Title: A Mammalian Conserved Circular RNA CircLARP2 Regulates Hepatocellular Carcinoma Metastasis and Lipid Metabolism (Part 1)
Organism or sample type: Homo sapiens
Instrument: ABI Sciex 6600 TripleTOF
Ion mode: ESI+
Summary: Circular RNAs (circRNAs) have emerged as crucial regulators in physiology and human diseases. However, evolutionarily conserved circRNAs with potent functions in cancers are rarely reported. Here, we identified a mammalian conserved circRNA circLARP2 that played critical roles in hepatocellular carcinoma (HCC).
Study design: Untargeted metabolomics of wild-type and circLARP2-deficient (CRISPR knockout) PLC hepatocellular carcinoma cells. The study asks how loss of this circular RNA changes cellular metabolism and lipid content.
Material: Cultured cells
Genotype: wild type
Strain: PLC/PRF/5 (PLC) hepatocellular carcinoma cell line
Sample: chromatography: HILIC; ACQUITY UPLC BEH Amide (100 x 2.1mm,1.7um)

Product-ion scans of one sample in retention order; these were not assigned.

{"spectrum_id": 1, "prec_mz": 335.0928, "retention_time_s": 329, "ms2": [[104.9894, 333], [104.9980, 333], [205.9737, 333], [317.0897, 333], [335.0893, 999]]}

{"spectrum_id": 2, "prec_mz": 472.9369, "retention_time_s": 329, "ms2": [[62.9818, 301], [104.9951, 150], [128.9554, 376], [144.9240, 693], [144.9849, 839], [186.9911, 150], [226.9904, 999], [227.0327, 75], [268.9911, 150], [269.0164, 150], [292.9621, 75], [308.9230, 75]]}

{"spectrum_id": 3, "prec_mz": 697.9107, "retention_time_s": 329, "ms2": [[128.9522, 999], [268.9934, 999], [286.9704, 500], [292.9549, 999], [292.9669, 500], [368.9290, 500], [369.9392, 500], [370.0500, 500], [433.0022, 500], [448.9838, 500], [451.9484, 500], [452.1277, 500], [452.1516, 500], [452.1725, 500]]}

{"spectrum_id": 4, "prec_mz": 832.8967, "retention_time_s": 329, "ms2": [[128.9490, 82], [268.9957, 163], [504.8737, 163], [504.9084, 82], [526.9500, 82], [586.8578, 163], [586.8817, 705], [668.8804, 496], [668.9022, 999], [709.8741, 82], [709.9003, 163], [750.8658, 406], [750.9352, 325], [832.8949, 163]]}

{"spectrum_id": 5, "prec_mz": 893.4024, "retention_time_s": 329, "ms2": [[144.9240, 174], [268.9888, 348], [269.0118, 174], [292.9621, 174], [432.9993, 348], [481.9609, 174], [530.9866, 174], [668.8622, 348], [668.9095, 522], [707.3006, 348], [750.8812, 348], [863.3614, 999], [863.4192, 867], [863.4564, 348]]}

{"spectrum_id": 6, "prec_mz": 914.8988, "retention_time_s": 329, "ms2": [[186.9968, 333], [268.9957, 333], [269.0096, 333], [586.8817, 333], [668.8768, 666], [750.8697, 987], [750.9159, 999], [750.9429, 496], [791.8807, 333], [791.9400, 333], [832.8828, 662], [832.8989, 662], [832.9517, 333], [885.3543, 333]]}

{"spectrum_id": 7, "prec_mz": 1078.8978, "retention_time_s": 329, "ms2": [[268.9888, 154], [750.8735, 154], [750.9236, 154], [832.8584, 307], [832.8989, 461], [832.9233, 307], [832.9557, 154], [873.9473, 154], [914.7925, 154], [914.9200, 765], [914.9583, 611], [955.9056, 307], [996.9106, 999], [997.0038, 307]]}

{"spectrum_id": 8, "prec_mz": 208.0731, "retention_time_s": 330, "ms2": [[208.0728, 999], [208.0870, 666]]}

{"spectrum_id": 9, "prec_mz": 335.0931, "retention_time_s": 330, "ms2": [[203.0522, 500], [205.9761, 250], [205.9882, 999], [205.9983, 250], [317.0902, 500]]}

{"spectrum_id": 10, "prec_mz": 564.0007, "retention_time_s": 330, "ms2": [[128.9540, 225], [153.9904, 225], [186.9818, 112], [186.9972, 225], [235.9914, 562], [268.9893, 225], [269.0123, 112], [292.9554, 112], [316.9101, 225], [316.9276, 225], [317.9165, 338], [317.9466, 112], [317.9942, 999], [318.0218, 112]]}

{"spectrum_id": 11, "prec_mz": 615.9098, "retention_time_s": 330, "ms2": [[104.9924, 999], [120.9642, 333], [128.9492, 999], [128.9556, 666], [186.9972, 333], [206.0326, 333], [268.9915, 333], [269.0054, 333], [286.9852, 666], [288.0431, 666], [292.9578, 333], [308.9383, 333], [369.9560, 666], [370.0290, 666]]}

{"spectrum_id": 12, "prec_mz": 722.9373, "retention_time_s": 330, "ms2": [[120.9673, 500], [144.9175, 250], [186.9856, 749], [202.9561, 250], [269.0008, 999], [284.9867, 749], [432.9795, 250], [448.9667, 250], [476.9985, 250], [477.0906, 250], [558.9276, 250], [562.9280, 250], [578.8930, 250], [641.0229, 250]]}

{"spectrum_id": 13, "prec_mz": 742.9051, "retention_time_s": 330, "ms2": [[144.9192, 172], [268.9800, 172], [292.9506, 172], [332.9505, 344], [398.9362, 344], [414.9489, 344], [480.9288, 516], [496.8677, 344], [496.9115, 512], [496.9460, 999], [496.9805, 344], [578.9133, 516], [578.9539, 856], [660.9317, 344]]}

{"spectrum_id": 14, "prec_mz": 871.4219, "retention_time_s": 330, "ms2": [[268.9962, 79], [284.9653, 39], [398.9082, 39], [480.9134, 39], [520.8975, 39], [586.8860, 79], [603.9167, 39], [625.0391, 39], [644.9496, 39], [668.8634, 39], [668.8852, 79], [750.9018, 118], [766.9126, 79], [871.4248, 999]]}

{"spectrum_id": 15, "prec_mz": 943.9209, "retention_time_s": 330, "ms2": [[268.9939, 999], [340.0184, 333], [433.0000, 333], [534.1721, 333], [615.9521, 333], [616.0184, 333], [616.0777, 333], [696.9951, 333], [739.4438, 666], [779.8790, 666], [779.9261, 666], [820.9273, 666], [861.8729, 666], [861.8977, 666]]}

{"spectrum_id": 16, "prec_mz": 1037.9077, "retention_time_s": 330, "ms2": [[268.9800, 333], [432.9883, 333], [463.0186, 333], [829.9951, 333], [832.9003, 333], [857.8595, 333], [873.8781, 666], [873.9114, 999], [873.9820, 999], [914.9215, 666], [955.8768, 666], [955.9377, 666], [977.9648, 999], [996.8990, 666]]}

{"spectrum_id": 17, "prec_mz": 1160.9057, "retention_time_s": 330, "ms2": [[915.0660, 666], [996.8369, 333], [996.8857, 666], [996.9345, 666], [996.9700, 999], [997.0454, 333], [1037.9091, 333], [1040.7542, 333], [1078.8271, 333], [1078.8779, 999], [1078.9518, 666], [1079.0164, 333], [1119.8778, 666], [1119.9012, 333]]}

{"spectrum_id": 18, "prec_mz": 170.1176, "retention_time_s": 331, "ms2": [[84.0755, 999], [110.0703, 999], [128.0699, 999]]}

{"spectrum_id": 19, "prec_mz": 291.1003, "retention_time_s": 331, "ms2": [[116.0177, 999], [128.0111, 500], [128.9476, 500], [142.0728, 500], [144.9158, 500], [144.9277, 500], [162.0197, 999], [162.0358, 999], [188.0690, 500], [188.0883, 500], [245.0878, 999], [245.1142, 500]]}

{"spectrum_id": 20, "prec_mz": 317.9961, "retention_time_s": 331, "ms2": [[104.9910, 139], [128.9476, 139], [153.9852, 999]]}

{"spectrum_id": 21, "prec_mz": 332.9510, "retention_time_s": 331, "ms2": [[84.9630, 46], [128.9508, 999], [144.9141, 46], [144.9243, 46], [144.9412, 46]]}

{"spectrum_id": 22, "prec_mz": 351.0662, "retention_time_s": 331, "ms2": [[104.9910, 999], [186.9952, 119]]}

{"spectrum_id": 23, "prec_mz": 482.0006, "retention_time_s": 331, "ms2": [[104.9939, 80], [128.9429, 160], [128.9524, 160], [153.9904, 999], [234.9154, 399], [235.9137, 80], [235.9892, 319], [247.1049, 80], [316.9126, 80], [317.9140, 160], [317.9290, 80], [317.9441, 80], [317.9842, 160], [318.0218, 80]]}

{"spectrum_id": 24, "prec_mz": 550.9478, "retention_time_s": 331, "ms2": [[104.9953, 999], [128.9508, 999], [128.9604, 333], [134.0150, 333], [186.9991, 666], [268.9939, 333], [304.9427, 333], [316.9151, 333], [387.1467, 333], [422.8898, 333], [465.1559, 333], [480.9504, 666], [504.8524, 333], [504.9030, 333]]}

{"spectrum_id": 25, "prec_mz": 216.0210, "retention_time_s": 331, "ms2": [[62.9807, 55], [134.0164, 999], [157.0217, 55]]}

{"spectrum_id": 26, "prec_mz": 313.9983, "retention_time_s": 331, "ms2": [[134.0180, 999], [149.9850, 666]]}

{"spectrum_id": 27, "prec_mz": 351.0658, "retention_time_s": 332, "ms2": [[104.9923, 999], [128.9523, 31], [186.9969, 106]]}

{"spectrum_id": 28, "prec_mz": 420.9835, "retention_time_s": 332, "ms2": [[124.9294, 159], [124.9372, 79], [128.9602, 79], [134.0180, 119], [135.0187, 40], [142.9465, 198], [144.9207, 40], [164.9282, 119], [186.9162, 40], [206.9470, 40], [256.9780, 999], [278.9598, 79], [338.9719, 119], [338.9874, 79]]}

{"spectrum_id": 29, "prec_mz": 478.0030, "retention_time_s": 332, "ms2": [[128.9570, 208], [134.0164, 520], [134.0245, 104], [149.9867, 999], [256.0125, 104], [285.0432, 208], [422.8747, 104]]}

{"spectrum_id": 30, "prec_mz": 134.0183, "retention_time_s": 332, "ms2": [[68.0469, 999]]}

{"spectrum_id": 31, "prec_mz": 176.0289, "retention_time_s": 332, "ms2": [[86.9877, 999], [134.0214, 999]]}

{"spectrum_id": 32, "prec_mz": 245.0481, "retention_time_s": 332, "ms2": [[134.0198, 999]]}

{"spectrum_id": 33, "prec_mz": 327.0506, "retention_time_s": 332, "ms2": [[134.0181, 999]]}

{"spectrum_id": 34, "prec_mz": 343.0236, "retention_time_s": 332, "ms2": [[134.0198, 328], [149.9920, 999]]}

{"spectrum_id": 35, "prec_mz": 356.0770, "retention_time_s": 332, "ms2": [[134.0181, 999]]}

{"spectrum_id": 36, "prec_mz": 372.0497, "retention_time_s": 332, "ms2": [[134.0165, 195], [149.9937, 999], [245.0591, 57]]}

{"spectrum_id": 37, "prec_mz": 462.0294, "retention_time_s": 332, "ms2": [[104.9952, 40], [128.9571, 185], [134.0198, 999], [216.0117, 67], [216.0323, 54], [298.0132, 40], [298.0278, 99], [351.0040, 54]]}

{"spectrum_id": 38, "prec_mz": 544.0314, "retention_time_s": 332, "ms2": [[128.9571, 209], [134.0181, 667], [164.9248, 42], [216.0241, 209], [268.9845, 42], [297.9866, 42], [298.0205, 999], [321.9781, 84], [322.0034, 84], [327.0434, 42], [351.0040, 442], [351.0435, 42], [356.0690, 42], [414.9829, 84]]}

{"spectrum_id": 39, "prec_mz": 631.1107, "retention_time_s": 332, "ms2": [[134.0181, 144], [149.9937, 49], [245.0415, 172], [327.0562, 230], [327.0739, 130], [356.0717, 999], [467.0729, 49], [467.1094, 146], [520.0764, 49], [549.1138, 98], [573.0818, 98]]}

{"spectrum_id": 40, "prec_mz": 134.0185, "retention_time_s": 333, "ms2": [[44.0477, 999], [58.0656, 500], [68.0457, 999], [86.0583, 500]]}

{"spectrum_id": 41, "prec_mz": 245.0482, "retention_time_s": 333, "ms2": [[134.0198, 999]]}

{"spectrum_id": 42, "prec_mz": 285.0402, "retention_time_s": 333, "ms2": [[62.9785, 300], [132.0037, 64], [134.0165, 999], [136.0462, 660], [154.0496, 64], [155.9969, 128], [156.0110, 64]]}

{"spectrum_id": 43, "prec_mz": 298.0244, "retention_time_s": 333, "ms2": [[124.9342, 66], [134.0165, 999], [142.9500, 86]]}

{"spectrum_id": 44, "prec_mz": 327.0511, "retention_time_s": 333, "ms2": [[134.0165, 999]]}

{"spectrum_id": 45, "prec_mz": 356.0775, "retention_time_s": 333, "ms2": [[134.0198, 999]]}

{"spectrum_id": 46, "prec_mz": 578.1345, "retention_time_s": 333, "ms2": [[134.0181, 310], [245.0503, 259], [356.0743, 999], [467.1215, 39]]}

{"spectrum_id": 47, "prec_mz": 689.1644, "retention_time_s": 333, "ms2": [[134.0181, 60], [245.0503, 39], [356.0770, 999], [467.1094, 263], [578.1221, 327], [689.1555, 40]]}

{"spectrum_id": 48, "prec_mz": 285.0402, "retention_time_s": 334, "ms2": [[134.0197, 52], [136.0462, 999], [154.0548, 134]]}

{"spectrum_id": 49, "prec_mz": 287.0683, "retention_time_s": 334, "ms2": [[62.9796, 47], [86.9956, 143], [134.0181, 999], [136.0495, 76], [143.0071, 35], [158.0324, 213], [176.0402, 879]]}

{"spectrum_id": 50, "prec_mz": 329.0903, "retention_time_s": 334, "ms2": [[134.0165, 840], [158.0307, 83], [176.0402, 999]]}

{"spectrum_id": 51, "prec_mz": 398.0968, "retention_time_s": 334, "ms2": [[134.0214, 286], [176.0421, 999], [287.0659, 84]]}

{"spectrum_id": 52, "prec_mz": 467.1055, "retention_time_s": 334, "ms2": [[134.0197, 999], [154.0671, 41], [176.0439, 61], [245.0502, 816], [356.0769, 461]]}

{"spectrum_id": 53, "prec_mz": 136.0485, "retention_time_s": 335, "ms2": [[43.0286, 500], [44.0513, 999], [90.0574, 999]]}

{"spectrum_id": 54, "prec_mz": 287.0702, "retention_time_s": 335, "ms2": [[65.0108, 47], [86.9954, 90], [134.0179, 999], [136.0475, 139], [137.0443, 35], [138.0562, 35], [158.0321, 202], [176.0436, 764]]}

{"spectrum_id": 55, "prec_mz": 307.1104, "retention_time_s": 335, "ms2": [[86.9928, 125], [134.0211, 790], [136.0475, 52], [154.0563, 30], [158.0268, 183], [176.0399, 999]]}

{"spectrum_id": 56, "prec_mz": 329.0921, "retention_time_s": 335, "ms2": [[86.9954, 83], [134.0162, 698], [158.0286, 122], [176.0399, 999]]}

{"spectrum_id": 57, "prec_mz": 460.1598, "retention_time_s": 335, "ms2": [[134.0195, 49], [176.0399, 999], [287.0677, 46], [329.0942, 648]]}

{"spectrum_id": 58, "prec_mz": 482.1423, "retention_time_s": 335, "ms2": [[134.0211, 57], [176.0436, 827], [287.0749, 36], [311.0776, 32], [329.0967, 999]]}

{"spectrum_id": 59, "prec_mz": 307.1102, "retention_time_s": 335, "ms2": [[86.9914, 125], [134.0179, 935], [136.0475, 90], [158.0303, 206], [176.0436, 999]]}

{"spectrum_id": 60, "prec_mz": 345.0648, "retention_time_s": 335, "ms2": [[78.9516, 44], [86.9967, 44], [102.9632, 44], [128.9489, 44], [134.0146, 175], [149.9900, 175], [158.0303, 131], [176.0361, 218], [192.0145, 999], [192.0904, 44]]}

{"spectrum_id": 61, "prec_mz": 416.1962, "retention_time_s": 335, "ms2": [[136.0459, 470], [154.0598, 999]]}

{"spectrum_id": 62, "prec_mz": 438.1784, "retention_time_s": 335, "ms2": [[134.0179, 64], [154.0633, 32], [176.0436, 999]]}

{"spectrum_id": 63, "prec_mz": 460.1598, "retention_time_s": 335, "ms2": [[134.0179, 31], [176.0417, 999], [329.0942, 440]]}

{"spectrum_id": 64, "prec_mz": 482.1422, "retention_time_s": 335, "ms2": [[134.0146, 52], [136.0508, 32], [154.0545, 83], [176.0399, 964], [329.0942, 999], [482.1456, 42]]}

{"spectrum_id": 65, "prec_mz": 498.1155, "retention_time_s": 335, "ms2": [[150.0003, 62], [176.0417, 370], [192.0125, 999], [329.0916, 529], [345.0629, 589]]}

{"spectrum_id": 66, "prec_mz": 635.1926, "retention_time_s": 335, "ms2": [[176.0417, 88], [329.0916, 999], [482.1487, 796]]}

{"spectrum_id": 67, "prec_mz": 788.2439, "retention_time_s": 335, "ms2": [[329.0967, 96], [482.1487, 999], [635.1891, 101], [788.2461, 136]]}

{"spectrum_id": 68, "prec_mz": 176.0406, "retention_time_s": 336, "ms2": [[62.9817, 500], [86.9940, 749], [94.0410, 250], [134.0162, 999], [143.0085, 500]]}

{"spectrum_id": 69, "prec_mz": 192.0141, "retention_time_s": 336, "ms2": [[192.0962, 999]]}

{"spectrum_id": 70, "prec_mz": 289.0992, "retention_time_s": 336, "ms2": [[44.0457, 100], [86.9954, 100], [90.0547, 999], [132.0760, 792], [132.0873, 300], [134.0178, 500], [143.0051, 100], [176.0379, 200], [178.0367, 100]]}

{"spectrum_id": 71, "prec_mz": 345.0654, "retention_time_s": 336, "ms2": [[78.9553, 32], [78.9603, 32], [134.0178, 65], [149.9882, 130], [174.0079, 97], [176.0417, 130], [192.0164, 999], [192.1021, 32]]}

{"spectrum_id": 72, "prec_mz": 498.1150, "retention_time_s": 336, "ms2": [[176.0379, 613], [192.0086, 999], [307.0951, 60], [329.0941, 440], [345.0654, 722]]}

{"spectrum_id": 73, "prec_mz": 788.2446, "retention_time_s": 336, "ms2": [[329.0890, 79], [482.1423, 999], [635.1960, 107], [788.2340, 145]]}

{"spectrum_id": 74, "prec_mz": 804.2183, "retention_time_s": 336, "ms2": [[192.0144, 92], [329.0992, 81], [345.0837, 115], [345.0967, 44], [482.1485, 646], [498.1136, 999], [635.1783, 216], [651.1793, 108], [804.2174, 166]]}

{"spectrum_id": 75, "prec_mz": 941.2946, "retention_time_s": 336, "ms2": [[329.0865, 41], [482.1547, 83], [635.1960, 999], [788.2537, 95], [941.2932, 385]]}

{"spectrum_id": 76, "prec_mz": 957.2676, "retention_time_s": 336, "ms2": [[329.0763, 48], [329.0890, 48], [345.0602, 120], [482.1361, 274], [498.1105, 48], [635.1712, 391], [651.1578, 999], [651.2510, 71], [717.2115, 72], [788.2300, 230], [804.1736, 95], [804.2174, 173], [804.2653, 71], [941.3148, 96]]}

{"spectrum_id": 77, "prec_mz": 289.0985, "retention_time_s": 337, "ms2": [[86.0712, 119], [90.0533, 593], [132.0793, 999], [134.0211, 474], [158.0250, 119], [158.1169, 119], [176.0398, 356], [178.0442, 119]]}

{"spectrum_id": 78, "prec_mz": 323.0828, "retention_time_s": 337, "ms2": [[102.9603, 107], [136.0442, 107], [149.9933, 214], [150.0020, 107], [152.0189, 107], [174.0023, 107], [192.0144, 999], [192.1021, 214]]}

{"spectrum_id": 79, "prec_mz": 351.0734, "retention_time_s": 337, "ms2": [[86.9901, 325], [104.9806, 163], [104.9907, 651], [105.0036, 163], [128.9473, 325], [128.9600, 163], [132.0018, 163], [134.0146, 325], [136.0508, 488], [154.0597, 325], [155.9966, 325], [176.0323, 488], [176.0510, 488], [198.0171, 999]]}

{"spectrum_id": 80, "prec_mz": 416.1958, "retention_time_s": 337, "ms2": [[136.0459, 429], [154.0597, 999]]}

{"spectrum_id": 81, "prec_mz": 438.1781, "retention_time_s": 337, "ms2": [[134.0227, 46], [154.0580, 36], [176.0398, 999]]}

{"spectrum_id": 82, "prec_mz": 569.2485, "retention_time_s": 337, "ms2": [[134.0162, 42], [136.0426, 42], [154.0510, 84], [154.0580, 126], [176.0398, 939], [289.1021, 168], [307.1099, 999], [307.1468, 41], [329.0584, 42], [329.0890, 84], [398.1159, 84], [416.1851, 42], [438.1662, 84], [460.1491, 42]]}

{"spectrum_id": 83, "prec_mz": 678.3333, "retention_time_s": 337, "ms2": [[132.0776, 38], [154.0597, 171], [285.1258, 999], [416.2109, 193], [498.1042, 38]]}

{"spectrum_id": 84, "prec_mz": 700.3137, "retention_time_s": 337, "ms2": [[136.0524, 35], [154.0562, 106], [154.0702, 35], [176.0361, 141], [285.1281, 106], [289.0854, 35], [307.1124, 999], [329.0788, 71], [329.0992, 71], [438.1662, 419], [460.1552, 71], [460.1732, 106], [591.2190, 71], [700.3060, 71]]}

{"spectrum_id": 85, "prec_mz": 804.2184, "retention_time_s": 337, "ms2": [[192.0203, 109], [329.0941, 144], [345.0471, 33], [345.0759, 137], [482.1516, 422], [498.1168, 999], [635.1995, 187], [651.1614, 125], [651.2044, 78]]}

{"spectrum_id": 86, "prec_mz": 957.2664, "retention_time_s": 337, "ms2": [[329.0916, 55], [329.1094, 37], [345.0732, 91], [482.1485, 129], [482.1824, 55], [498.1042, 91], [635.1995, 289], [651.1578, 999], [717.1852, 37], [788.2537, 243], [788.2892, 209], [804.1935, 140], [804.2653, 54], [957.2734, 564]]}

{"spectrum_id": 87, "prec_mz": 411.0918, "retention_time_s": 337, "ms2": [[128.9504, 58], [134.0162, 175], [176.0342, 999], [176.0603, 58], [329.0864, 175], [329.1170, 58]]}

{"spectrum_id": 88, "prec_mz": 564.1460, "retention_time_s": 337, "ms2": [[170.0398, 158], [176.0417, 396], [287.0677, 79], [329.0890, 999], [330.0941, 79], [351.0584, 158], [393.0376, 79], [411.0210, 79], [411.0808, 79], [482.0991, 79], [482.1299, 315]]}

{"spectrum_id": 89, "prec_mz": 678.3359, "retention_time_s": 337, "ms2": [[136.0459, 30], [154.0580, 224], [285.1258, 999], [416.2051, 252], [482.1392, 30], [547.2536, 30], [547.2897, 30]]}

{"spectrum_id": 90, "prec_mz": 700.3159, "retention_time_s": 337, "ms2": [[154.0562, 175], [154.0615, 58], [176.0398, 233], [285.1234, 58], [307.1074, 999], [329.0686, 58], [436.0421, 58], [438.1662, 701], [438.1868, 772], [438.2250, 116], [440.1156, 58], [482.1670, 116], [613.2086, 116], [700.3098, 676]]}

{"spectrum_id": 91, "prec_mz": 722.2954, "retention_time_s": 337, "ms2": [[170.0288, 93], [176.0342, 93], [192.0164, 93], [329.0941, 999], [416.1822, 93], [460.1401, 279], [460.1642, 533], [482.1238, 93], [482.1701, 93], [569.2419, 93], [591.1404, 93], [635.1854, 93]]}
